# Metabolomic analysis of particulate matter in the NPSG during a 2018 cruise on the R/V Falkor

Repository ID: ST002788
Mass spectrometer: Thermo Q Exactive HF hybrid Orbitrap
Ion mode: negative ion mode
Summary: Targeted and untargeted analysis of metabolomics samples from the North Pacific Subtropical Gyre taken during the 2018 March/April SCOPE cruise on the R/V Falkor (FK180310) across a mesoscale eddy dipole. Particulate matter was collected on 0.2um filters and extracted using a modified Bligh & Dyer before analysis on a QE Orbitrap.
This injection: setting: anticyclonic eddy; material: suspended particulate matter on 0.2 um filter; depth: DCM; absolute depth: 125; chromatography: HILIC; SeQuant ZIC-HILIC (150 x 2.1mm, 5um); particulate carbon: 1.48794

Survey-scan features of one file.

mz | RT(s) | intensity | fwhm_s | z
87.008 | 119 | 5.4e5 | 92 | -
171.102 | 119 | 4.4e5 | 17 | -
187.097 | 119 | 3.1e5 | 25 | -
205.108 | 119 | 1.6e5 | 23 | -
144.056 | 119 | 1.5e5 | 10 | -
311.169 | 119 | 1.2e5 | 9 | -
259.155 | 119 | 1.1e5 | 9 | -
359.208 | 119 | 8.5e4 | 10 | -
275.150 | 120 | 3.5e5 | 13 | -
271.119 | 120 | 2.8e5 | 28 | -
199.097 | 120 | 1.7e5 | 27 | -
336.328 | 120 | 1.2e5 | 17 | -
117.055 | 120 | 1.2e5 | 62 | -
449.240 | 120 | 1.2e5 | 11 | -
125.096 | 120 | 8.5e4 | 6 | -
227.092 | 120 | 1.9e5 | 10 | -
206.075 | 120 | 1.6e5 | 11 | -
125.060 | 120 | 1.6e5 | 28 | -
189.113 | 120 | 1.6e5 | 56 | -
345.155 | 120 | 1.2e5 | 18 | -
185.081 | 121 | 4.5e5 | 21 | -
199.007 | 121 | 2.2e5 | 5 | -
257.103 | 121 | 2.2e5 | 16 | -
123.044 | 121 | 1.3e5 | 31 | -
393.213 | 121 | 1.0e5 | 8 | -
111.080 | 121 | 1.0e5 | 5 | -
351.167 | 121 | 9.7e4 | 7 | -
157.086 | 122 | 5.3e5 | 5 | -
243.124 | 122 | 4.7e5 | 125 | -
291.145 | 122 | 4.6e5 | 13 | -
335.172 | 122 | 4.2e5 | 18 | -
201.076 | 122 | 3.8e5 | 13 | -
219.124 | 122 | 3.2e5 | 6 | -
61.027 | 122 | 2.8e5 | 35 | -
260.122 | 122 | 1.6e5 | 10 | -
173.118 | 122 | 1.4e5 | 12 | -
227.341 | 122 | 1.4e5 | 6 | -
259.082 | 122 | 1.3e5 | 24 | -
203.092 | 123 | 6.0e5 | 9 | -
303.145 | 123 | 2.7e5 | 15 | -
243.087 | 123 | 2.0e5 | 20 | -
61.010 | 123 | 1.9e5 | 11 | -
299.150 | 123 | 1.7e5 | 137 | -
169.086 | 123 | 1.6e5 | 16 | -
315.182 | 123 | 1.6e5 | 6 | -
111.044 | 123 | 1.5e5 | 88 | -
60.016 | 123 | 1.3e5 | 6 | -
257.176 | 123 | 1.3e5 | 7 | -
359.171 | 123 | 1.2e5 | 18 | -
151.039 | 123 | 1.2e5 | 24 | -
365.182 | 123 | 1.1e5 | 23 | -
361.188 | 123 | 1.0e5 | 7 | -
317.125 | 123 | 9.3e4 | 15 | -
143.070 | 124 | 3.9e5 | 70 | -
275.114 | 124 | 3.7e5 | 14 | -
307.140 | 124 | 3.6e5 | 23 | -
97.065 | 124 | 3.3e5 | 56 | -
131.070 | 124 | 2.3e5 | 5 | -
136.076 | 124 | 2.2e5 | 31 | -
127.075 | 124 | 1.4e5 | 6 | -
77.968 | 124 | 8.8e4 | 10 | -
129.055 | 125 | 5.2e5 | 147 | -
82.029 | 125 | 4.8e5 | 4 | -
150.066 | 125 | 4.8e5 | 7 | -
81.045 | 125 | 4.5e5 | 4 | -
134.035 | 125 | 4.5e5 | 4 | -
148.051 | 125 | 4.3e5 | 4 | -
157.050 | 125 | 4.0e5 | 5 | -
110.035 | 125 | 3.9e5 | 7 | -
133.051 | 125 | 3.3e5 | 5 | -
235.082 | 125 | 2.4e5 | 19 | -
217.072 | 125 | 1.9e5 | 44 | -
243.160 | 125 | 1.4e5 | 25 | -
301.166 | 125 | 1.3e5 | 35 | -
137.035 | 125 | 1.3e5 | 15 | -
157.015 | 125 | 1.1e5 | 19 | -
114.935 | 126 | 4.4e5 | 7 | -
165.019 | 126 | 2.1e5 | 29 | -
331.140 | 126 | 1.4e5 | 8 | -
293.161 | 126 | 1.4e5 | 22 | -
199.061 | 126 | 1.3e5 | 14 | -
183.102 | 126 | 1.2e5 | 6 | -
235.119 | 127 | 4.4e5 | 153 | -
85.028 | 127 | 3.4e5 | 70 | -
101.023 | 127 | 1.6e5 | 18 | -
83.049 | 127 | 1.6e5 | 80 | -
89.023 | 127 | 8.6e4 | 9 | -
231.087 | 128 | 5.5e5 | 42 | -
119.034 | 128 | 1.7e5 | 9 | -
150.055 | 128 | 1.4e5 | 10 | -
117.928 | 128 | 9.6e4 | 26 | -
101.060 | 129 | 4.0e5 | 26 | -
247.082 | 129 | 1.4e5 | 32 | -
246.930 | 129 | 1.3e5 | 12 | -
61.009 | 130 | 1.6e5 | 28 | -
60.967 | 131 | 5.8e5 | 15 | -
222.791 | 131 | 1.1e5 | 9 | -
345.156 | 132 | 1.7e5 | 16 | -
132.983 | 132 | 1.3e5 | 22 | -
185.118 | 132 | 9.2e4 | 9 | -
68.013 | 133 | 4.6e5 | 7 | -
81.045 | 133 | 4.2e5 | 6 | -
163.062 | 133 | 3.6e5 | 13 | -
273.098 | 133 | 2.8e5 | 48 | -
122.035 | 133 | 2.2e5 | 5 | -
121.040 | 133 | 1.4e5 | 6 | -
75.993 | 133 | 1.2e5 | 31 | -
389.182 | 133 | 9.9e4 | 5 | -
191.092 | 133 | 1.8e5 | 41 | -
206.075 | 133 | 1.5e5 | 12 | -
157.015 | 133 | 1.3e5 | 10 | -
131.070 | 133 | 1.1e5 | 5 | -
357.062 | 133 | 1.1e5 | 6 | -
329.161 | 133 | 9.5e4 | 11 | -
167.071 | 133 | 9.2e4 | 4 | -
171.067 | 134 | 4.0e5 | 8 | -
148.051 | 134 | 3.7e5 | 7 | -
131.035 | 134 | 3.6e5 | 6 | -
133.051 | 134 | 3.1e5 | 6 | -
150.066 | 134 | 2.7e5 | 7 | -
144.056 | 134 | 1.9e5 | 15 | -
124.051 | 134 | 1.7e5 | 6 | -
180.033 | 134 | 1.5e5 | 18 | -
203.056 | 134 | 1.3e5 | 25 | -
149.000 | 135 | 3.3e5 | 13 | -
227.347 | 135 | 1.3e5 | 5 | -
121.075 | 135 | 1.1e5 | 5 | -
169.050 | 135 | 9.4e4 | 10 | -
180.840 | 136 | 3.6e5 | 16 | -
209.045 | 136 | 2.2e5 | 16 | -
128.034 | 136 | 1.7e5 | 31 | -
76.990 | 136 | 1.6e5 | 36 | -
166.050 | 136 | 1.0e5 | 8 | -
122.060 | 136 | 9.6e4 | 10 | -
89.023 | 138 | 1.1e5 | 10 | -
60.974 | 139 | 1.8e5 | 30 | -
167.087 | 139 | 1.1e5 | 7 | -
189.040 | 139 | 9.1e4 | 6 | -
247.119 | 140 | 2.7e5 | 17 | -
154.947 | 141 | 2.6e5 | 40 | -
299.114 | 141 | 1.1e5 | 14 | -
137.035 | 141 | 9.2e4 | 12 | -
433.245 | 141 | 8.9e4 | 8 | -
92.024 | 142 | 5.8e5 | 8 | -
121.051 | 142 | 5.2e5 | 13 | -
82.029 | 142 | 5.1e5 | 4 | -
148.051 | 142 | 4.9e5 | 6 | -
105.045 | 142 | 4.9e5 | 7 | -
134.035 | 142 | 3.3e5 | 7 | -
107.024 | 142 | 2.9e5 | 7 | -
122.035 | 142 | 2.9e5 | 6 | -
162.067 | 142 | 2.4e5 | 11 | -
134.071 | 142 | 2.1e5 | 15 | -
74.990 | 142 | 2.0e5 | 19 | -
114.019 | 142 | 1.5e5 | 17 | -
96.056 | 142 | 1.5e5 | 13 | -
285.135 | 143 | 1.4e5 | 20 | -
331.140 | 143 | 1.3e5 | 15 | -
114.935 | 144 | 4.9e5 | 15 | -
146.071 | 144 | 1.2e5 | 13 | -
78.918 | 144 | 1.2e5 | 22 | -
290.133 | 144 | 9.3e4 | 11 | -
60.978 | 144 | 1.6e5 | 15 | -
336.328 | 144 | 1.5e5 | 31 | -
200.173 | 144 | 1.4e5 | 16 | -
117.091 | 144 | 9.1e4 | 9 | -
283.119 | 146 | 1.3e5 | 17 | -
319.140 | 147 | 1.3e5 | 62 | -
239.140 | 147 | 1.2e5 | 12 | -
125.060 | 147 | 8.7e4 | 7 | -
189.113 | 148 | 1.2e5 | 13 | -
365.182 | 148 | 1.0e5 | 10 | -
393.214 | 148 | 9.3e4 | 14 | -
317.125 | 148 | 8.2e4 | 6 | -
114.935 | 149 | 4.3e5 | 4 | -
121.028 | 149 | 3.5e5 | 28 | -
373.187 | 149 | 1.6e5 | 26 | -
228.932 | 149 | 1.1e5 | 7 | -
96.008 | 150 | 1.0e5 | 10 | -
99.019 | 151 | 1.7e5 | 12 | -
111.019 | 151 | 1.2e5 | 7 | -
231.124 | 151 | 1.1e5 | 31 | -
95.024 | 152 | 1.9e5 | 33 | -
166.050 | 152 | 1.0e5 | 12 | -
333.192 | 152 | 9.0e4 | 7 | -
114.935 | 153 | 4.8e5 | 8 | -
61.009 | 153 | 1.6e5 | 51 | -
60.975 | 153 | 1.5e5 | 23 | -
359.172 | 153 | 1.1e5 | 6 | -
188.939 | 154 | 1.2e5 | 9 | -
407.193 | 155 | 1.1e5 | 17 | -
186.113 | 155 | 3.5e5 | 39 | -
61.004 | 155 | 1.8e5 | 28 | -
246.930 | 156 | 1.6e5 | 17 | -
123.044 | 156 | 1.1e5 | 18 | -
203.056 | 156 | 1.1e5 | 17 | -
125.035 | 157 | 1.4e5 | 31 | -
103.039 | 157 | 1.4e5 | 66 | -
157.015 | 157 | 1.3e5 | 24 | -
157.086 | 157 | 1.3e5 | 43 | -
